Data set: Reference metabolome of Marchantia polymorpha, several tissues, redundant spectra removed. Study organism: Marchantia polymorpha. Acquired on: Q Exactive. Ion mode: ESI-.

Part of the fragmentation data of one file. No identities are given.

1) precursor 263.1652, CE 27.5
ProductMz|Relative intensity
59.012|0.43
89.023|0.01
101.023|0.02
147.080|0.01
148.088|0.04
149.096|0.01
151.112|0.02
163.112|0.07
165.127|0.34
166.131|0.01
189.128|0.04
191.143|0.14
203.055|0.02
219.175|0.13
245.155|0.04
263.165|1.00

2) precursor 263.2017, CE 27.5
ProductMz|Relative intensity
59.012|0.03
71.012|0.01
121.028|0.01
219.139|0.01
219.212|0.01
261.186|0.01
263.202|1.00

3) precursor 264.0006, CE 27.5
ProductMz|Relative intensity
79.956|0.08
80.964|0.07
139.992|0.04
147.067|0.05
148.039|0.04
153.001|0.07
167.016|0.05
182.027|0.19
183.035|0.06
184.043|1.00
185.046|0.03
200.038|0.07
264.001|0.29

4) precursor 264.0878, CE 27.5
ProductMz|Relative intensity
72.044|0.22
82.028|0.75
98.023|0.54
100.039|0.19
107.049|0.09
119.049|0.74
136.076|1.00
137.079|0.03
161.060|0.11
202.087|0.22
218.082|0.07
220.097|0.24
246.077|0.13
264.088|0.78

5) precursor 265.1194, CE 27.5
ProductMz|Relative intensity
59.012|0.18
84.044|0.07
85.028|0.04
101.070|0.03
107.049|0.06
109.039|0.17
119.049|0.45
127.050|1.00
128.034|0.54
134.046|0.03
136.076|0.51
145.061|0.08
205.071|0.03
247.109|0.66
265.119|0.58

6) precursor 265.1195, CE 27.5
ProductMz|Relative intensity
58.028|0.03
59.012|0.04
73.039|0.03
74.023|0.04
82.028|0.03
84.044|0.06
86.023|0.02
96.959|0.08
99.055|0.03
101.071|0.09
109.039|0.13
119.049|0.08
127.050|0.60
128.034|0.11
134.046|0.12
136.075|0.02
164.071|0.02
177.102|0.02
219.115|0.02
221.093|0.04
221.129|0.05
247.109|0.19
265.119|1.00

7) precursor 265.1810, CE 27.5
ProductMz|Relative intensity
59.012|0.29
71.049|0.09
96.958|0.04
112.984|0.08
134.046|0.06
149.132|0.03
163.148|0.05
203.180|0.10
207.138|0.94
208.142|0.04
247.170|0.75
248.174|0.04
265.181|1.00

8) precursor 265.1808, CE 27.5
ProductMz|Relative intensity
59.012|0.25
68.994|0.03
69.033|0.02
71.012|0.03
78.957|0.02
85.028|0.02
85.085|0.01
96.959|0.03
112.984|0.08
134.046|0.06
149.095|0.02
151.111|0.02
167.107|0.42
168.109|0.01
177.091|0.02
195.103|0.10
203.180|0.03
205.071|0.03
228.100|0.03
247.170|0.13
265.181|1.00

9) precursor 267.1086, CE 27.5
ProductMz|Relative intensity
59.012|1.00
87.007|0.09
135.030|0.13

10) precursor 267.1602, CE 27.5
ProductMz|Relative intensity
59.012|0.05
73.028|0.08
87.007|0.11
205.159|0.04
223.170|1.00
224.173|0.05
267.160|0.72

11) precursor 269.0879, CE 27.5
ProductMz|Relative intensity
59.012|0.12
71.012|0.09
89.023|1.00
101.023|0.04
179.055|0.04

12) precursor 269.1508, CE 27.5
ProductMz|Relative intensity
114.055|1.00
126.091|0.06
154.086|0.26
225.160|0.13
227.140|0.03
269.151|0.32

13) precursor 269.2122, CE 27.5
ProductMz|Relative intensity
88.039|0.01
107.013|0.01
117.033|0.02
151.003|0.01
241.217|0.04
269.212|1.00

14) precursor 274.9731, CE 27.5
ProductMz|Relative intensity
79.054|0.04
83.049|0.04
93.033|0.12
106.041|0.32
107.049|0.51
121.028|0.07
125.060|0.04
151.039|0.31
169.050|0.08
213.092|0.68
257.082|1.00

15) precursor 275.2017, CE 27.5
ProductMz|Relative intensity
59.012|0.13
78.076|0.01
81.024|0.02
113.006|0.01
177.164|0.02
192.958|0.03
199.162|0.02
231.211|0.08
255.129|0.02
275.202|1.00

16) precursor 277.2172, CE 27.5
ProductMz|Relative intensity
59.012|0.01
71.012|0.01
233.226|0.01
259.207|0.01
265.875|0.01
275.199|0.01
277.217|1.00

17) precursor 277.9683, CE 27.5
ProductMz|Relative intensity
126.904|1.00
277.968|0.27

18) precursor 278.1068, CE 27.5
ProductMz|Relative intensity
59.012|0.03
72.002|0.05
72.974|0.04
86.023|0.07
90.984|1.00
129.073|0.60
147.084|0.44
173.063|0.19
178.017|0.05
191.074|0.37
216.106|0.06
278.105|0.09

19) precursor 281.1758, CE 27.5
ProductMz|Relative intensity
57.033|0.03
59.012|0.18
71.049|0.04
95.049|0.05
97.028|0.04
97.064|0.12
113.096|0.04
135.080|0.10
151.112|0.09
153.091|0.05
165.091|0.08
165.128|0.13
181.086|0.05
195.102|0.03
219.175|0.48
263.165|1.00
264.169|0.05
281.176|0.64

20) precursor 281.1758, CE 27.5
ProductMz|Relative intensity
59.012|0.16
69.033|0.04
71.049|0.23
87.044|0.05
97.064|0.11
107.085|0.04
149.133|0.04
161.133|0.11
167.107|0.06
179.144|0.07
193.123|0.29
195.138|0.18
201.164|0.13
205.123|0.21
219.175|0.04
223.134|1.00
224.137|0.05
245.155|0.09
263.165|0.41
281.176|0.65

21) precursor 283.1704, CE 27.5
ProductMz|Relative intensity
59.012|0.07
107.049|1.00
163.112|0.95
201.025|0.05
283.170|0.86

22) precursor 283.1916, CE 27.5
ProductMz|Relative intensity
58.005|0.10
59.012|0.21
71.012|0.01
73.028|0.03
109.064|0.03
127.075|0.08
155.107|0.35
167.107|0.07
185.117|0.07
195.102|0.03
200.944|0.01
201.025|0.16
213.113|0.09
247.171|0.02
265.181|0.10
283.192|1.00

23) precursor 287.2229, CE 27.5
ProductMz|Relative intensity
59.012|0.01
68.921|0.01
69.033|0.01
71.012|0.05
72.992|0.02
125.023|0.01
178.899|0.01
197.190|0.05
221.190|0.01
223.206|0.13
251.886|0.01
267.198|0.01
287.223|1.00

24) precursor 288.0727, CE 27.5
ProductMz|Relative intensity
58.005|0.19
59.012|1.00
72.992|0.31
82.028|0.17
96.044|0.62
98.060|0.58
101.023|0.29
110.060|0.24
112.039|0.11
114.055|0.09
124.039|0.28
126.055|0.53
128.071|0.77
130.997|0.08
142.050|0.51
150.055|0.15
154.050|0.35
154.998|0.10
156.001|0.11
156.066|0.10
158.081|0.23
168.029|0.56
168.066|0.05
172.061|0.05
182.045|0.07
186.040|0.25
228.051|0.20
288.075|0.15

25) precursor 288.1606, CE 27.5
ProductMz|Relative intensity
59.012|0.02
81.033|0.02
93.033|0.02
108.044|0.05
109.028|0.05
134.024|0.41
135.032|0.10
136.039|0.40
137.023|0.01
137.043|0.01
149.047|0.01
176.034|0.06
288.161|1.00

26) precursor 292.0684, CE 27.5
ProductMz|Relative intensity
59.012|0.12
61.987|0.01
69.033|0.01
71.012|0.02
75.007|0.02
86.023|0.12
89.023|0.03
96.959|0.02
101.023|0.02
104.075|0.02
113.023|0.02
120.011|0.11
120.044|0.02
130.086|0.05
161.045|0.42
164.071|0.02
205.036|0.18
248.078|0.11
292.068|1.00

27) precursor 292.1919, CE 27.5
ProductMz|Relative intensity
156.138|1.00
157.142|0.04
200.129|0.03

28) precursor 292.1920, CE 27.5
ProductMz|Relative intensity
156.138|1.00
200.129|0.03

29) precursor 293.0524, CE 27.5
ProductMz|Relative intensity
59.012|0.01
71.012|0.01
87.007|0.03
102.985|0.02
120.995|0.18
127.057|0.03
161.045|0.32
199.031|0.01
205.036|0.14
220.061|0.02
249.062|0.25
249.087|0.02
259.065|0.01
293.052|1.00

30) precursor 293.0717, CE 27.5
ProductMz|Relative intensity
108.055|0.45
133.051|1.00
185.083|0.05
219.071|0.25
249.081|0.05
293.072|0.14

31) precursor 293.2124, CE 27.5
ProductMz|Relative intensity
59.012|0.01
111.080|0.01
167.107|0.01
179.143|0.01
195.138|0.14
196.146|0.04
205.123|0.01
205.160|0.01
211.132|0.01
221.152|0.01
223.134|0.12
224.140|0.01
228.136|0.01
231.210|0.01
236.104|0.01
239.129|0.01
256.132|0.06
265.217|0.01
275.202|0.10
293.212|1.00

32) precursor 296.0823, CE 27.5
ProductMz|Relative intensity
107.035|0.07
134.046|1.00
296.083|0.04

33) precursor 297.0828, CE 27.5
ProductMz|Relative intensity
59.012|0.20
61.987|0.09
71.012|0.10
73.028|0.41
74.023|0.04
75.007|0.45
78.958|0.03
89.023|0.17
96.968|0.03
99.007|0.06
101.023|0.05
113.023|0.04
116.034|0.07
116.071|0.06
117.018|1.00
118.050|0.10

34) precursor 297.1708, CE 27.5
ProductMz|Relative intensity
125.060|0.06
134.072|0.03
149.096|0.42
165.092|0.05
167.107|0.71
170.058|0.06
193.086|0.25
211.097|1.00
212.101|0.04

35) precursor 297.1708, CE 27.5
ProductMz|Relative intensity
59.012|0.06
83.048|0.04
113.059|0.05
125.060|0.06
134.073|0.04
149.096|0.42
165.091|0.05
167.107|0.72
168.111|0.03
170.057|0.08
193.086|0.23
211.097|1.00
212.101|0.04
297.170|0.12

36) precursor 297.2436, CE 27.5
ProductMz|Relative intensity
54.026|0.01
59.012|0.04
64.076|0.01
147.868|0.02
155.107|0.10
183.011|0.05
191.771|0.01
214.986|0.03
236.098|0.02
253.216|0.04
275.014|0.02
279.233|0.14
297.243|1.00

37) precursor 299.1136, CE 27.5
ProductMz|Relative intensity
59.012|1.00
71.012|0.49
85.028|0.10
89.023|0.65
93.033|0.05
95.012|0.03
101.023|0.29
113.023|0.22
119.034|0.29
119.049|0.32
121.028|0.03
137.023|0.07
174.991|0.03
179.055|0.04
217.003|0.13
299.115|0.05

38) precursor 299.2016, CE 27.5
ProductMz|Relative intensity
59.012|0.01
217.003|0.01
299.202|1.00

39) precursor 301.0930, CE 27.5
ProductMz|Relative intensity
59.012|0.07
71.012|0.05
93.033|0.03
95.013|0.06
121.028|0.08
122.024|0.03
123.007|1.00
124.016|0.06
137.023|0.07
138.031|0.60
139.039|0.12
161.044|0.04
181.050|0.05
301.092|0.03

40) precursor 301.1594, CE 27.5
ProductMz|Relative intensity
59.013|0.04
59.046|0.02
87.898|0.02
96.959|0.03
123.008|0.04
138.031|0.02
154.964|0.02
174.991|0.02
217.072|0.13
221.120|0.03
269.153|0.03
271.113|0.14
285.135|0.04
286.136|0.42
287.140|0.04
301.161|1.00

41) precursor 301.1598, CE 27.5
ProductMz|Relative intensity
59.012|0.01
66.028|0.01
96.959|0.02
123.007|0.01
135.073|0.01
139.038|0.01
152.940|0.01
261.099|0.01
286.136|0.02
301.160|1.00

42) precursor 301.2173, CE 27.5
ProductMz|Relative intensity
59.012|0.15
78.106|0.01
83.049|0.02
121.101|0.02
148.057|0.01
149.133|0.01
189.059|0.01
203.180|0.08
257.228|0.37
258.232|0.04
271.206|0.02
283.206|0.02
301.217|1.00

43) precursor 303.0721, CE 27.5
ProductMz|Relative intensity
55.017|0.05
57.033|0.07
59.012|0.55
71.012|1.00
72.992|0.03
73.028|0.44
75.007|0.04
83.012|0.18
85.028|0.49
87.007|0.04
89.023|0.09
95.013|0.09
97.028|0.10
99.007|0.16
101.023|0.80
113.023|0.46
122.023|0.04
141.018|0.06
143.034|0.04
159.029|0.12
161.045|0.33
259.083|0.04
303.072|0.47

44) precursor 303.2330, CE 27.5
ProductMz|Relative intensity
59.012|0.10
71.012|0.01
137.973|0.01
142.876|0.01
160.841|0.03
177.090|0.01
177.164|0.01
205.196|0.02
206.173|0.01
231.211|0.01
259.244|0.10
285.222|0.01
296.934|0.01
303.233|1.00

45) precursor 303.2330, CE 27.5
ProductMz|Relative intensity
142.875|0.01
160.841|0.02
303.233|1.00

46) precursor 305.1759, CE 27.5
ProductMz|Relative intensity
58.028|0.08
59.012|0.31
71.049|0.15
73.028|0.07
97.064|0.05
99.044|1.00
109.065|0.03
121.064|0.04
123.080|0.23
125.059|0.12
136.052|0.04
141.016|0.17
149.096|0.11
168.138|0.14
169.142|0.09
175.111|0.03
193.123|0.05
195.139|0.03
205.123|0.05
219.138|0.11
243.175|0.51
249.150|0.06
261.186|0.07
269.156|0.07
287.165|0.79
288.170|0.04
305.176|0.80

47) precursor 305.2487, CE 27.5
ProductMz|Relative intensity
57.033|0.09
59.012|0.56
71.012|0.15
72.020|0.21
73.028|0.19
78.067|0.04
78.958|0.07
87.044|1.00
97.065|0.05
109.065|0.06
139.076|0.13
141.016|0.39
153.091|0.13
167.144|0.05
205.196|0.13
233.225|0.07
261.223|0.38
287.239|0.22
293.701|0.05
305.249|0.56

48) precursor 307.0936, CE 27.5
ProductMz|Relative intensity
59.012|0.07
72.008|0.03
72.044|0.20
87.055|0.12
88.039|0.15
91.054|0.13
97.039|0.06
99.055|0.06
100.039|1.00
114.018|0.03
115.050|0.88
118.065|0.04
144.029|0.52
147.043|0.04
176.071|0.15
190.051|0.07
201.103|0.09
220.061|0.04
235.108|0.50
245.093|0.24
255.283|0.03
261.087|0.06
263.104|0.15
289.083|0.05
307.095|0.04

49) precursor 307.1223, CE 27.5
ProductMz|Relative intensity
74.989|0.04
93.000|0.04
149.009|0.03
159.083|0.08
223.028|0.46
291.091|1.00
292.092|0.08

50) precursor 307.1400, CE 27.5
ProductMz|Relative intensity
59.012|1.00
71.012|0.41
73.028|0.03
85.028|0.09
87.007|0.04
89.023|0.68
95.013|0.04
101.023|0.32
113.023|0.18
119.034|0.30
127.075|0.38
128.034|0.19
143.033|0.03
161.044|0.04
179.055|0.07
307.140|0.14

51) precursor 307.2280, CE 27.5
ProductMz|Relative intensity
59.012|0.01
128.034|0.01
307.228|1.00
